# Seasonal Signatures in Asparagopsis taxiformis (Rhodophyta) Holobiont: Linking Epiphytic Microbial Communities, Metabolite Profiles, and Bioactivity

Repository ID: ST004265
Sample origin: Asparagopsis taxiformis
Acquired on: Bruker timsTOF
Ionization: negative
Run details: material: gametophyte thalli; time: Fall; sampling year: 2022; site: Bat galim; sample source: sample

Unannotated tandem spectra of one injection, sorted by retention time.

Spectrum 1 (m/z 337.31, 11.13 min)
Product m/z	RA
337.31	100.0

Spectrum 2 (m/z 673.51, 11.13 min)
Product m/z	RA
254.22	13.9
282.28	20.1
283.27	46.9
298.23	16.3
326.22	46.5
673.48	16.3
673.51	100.0

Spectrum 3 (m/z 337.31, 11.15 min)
Product m/z	RA
160.93	5.5
337.28	3.9
337.31	100.0

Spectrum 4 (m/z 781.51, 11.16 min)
Product m/z	RA
126.90	8.5
249.19	100.0
250.19	19.6
251.20	11.4
253.09	6.6
253.22	98.5
254.22	17.2
390.61	5.2
473.38	5.0
485.27	9.0
489.31	34.2
490.31	10.7
653.37	3.5
721.49	7.0
722.49	6.2

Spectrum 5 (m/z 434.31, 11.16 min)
Product m/z	RA
139.02	19.2
337.31	100.0
338.31	20.0

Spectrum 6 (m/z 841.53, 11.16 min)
Product m/z	RA
126.91	100.0
143.03	27.0
255.23	92.8
321.21	96.7
322.21	59.9
491.32	69.1
795.52	37.5
795.54	26.3
841.53	75.0

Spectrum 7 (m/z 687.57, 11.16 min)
Product m/z	RA
126.91	10.9
312.29	22.9
324.25	9.2
329.29	8.5
641.57	100.0
642.58	64.7
643.56	9.6
643.58	8.1
687.51	9.2

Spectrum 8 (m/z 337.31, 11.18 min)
Product m/z	RA
337.31	100.0
337.34	4.9

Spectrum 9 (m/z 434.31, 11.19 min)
Product m/z	RA
313.30	19.8
337.31	100.0
338.32	18.7
434.25	16.5

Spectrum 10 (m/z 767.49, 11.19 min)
Product m/z	RA
126.91	100.0
249.19	54.5
250.19	9.9
251.20	16.4
253.09	5.5
253.22	23.4
254.22	7.0
293.17	6.0
485.27	7.0
489.31	27.0
537.30	6.0
701.53	5.3
702.54	8.4
703.54	7.7
767.50	8.1

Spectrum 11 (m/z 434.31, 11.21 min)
Product m/z	RA
139.02	33.1
312.29	29.3
337.31	100.0

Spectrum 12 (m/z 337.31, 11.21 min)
Product m/z	RA
297.07	7.9
337.31	100.0
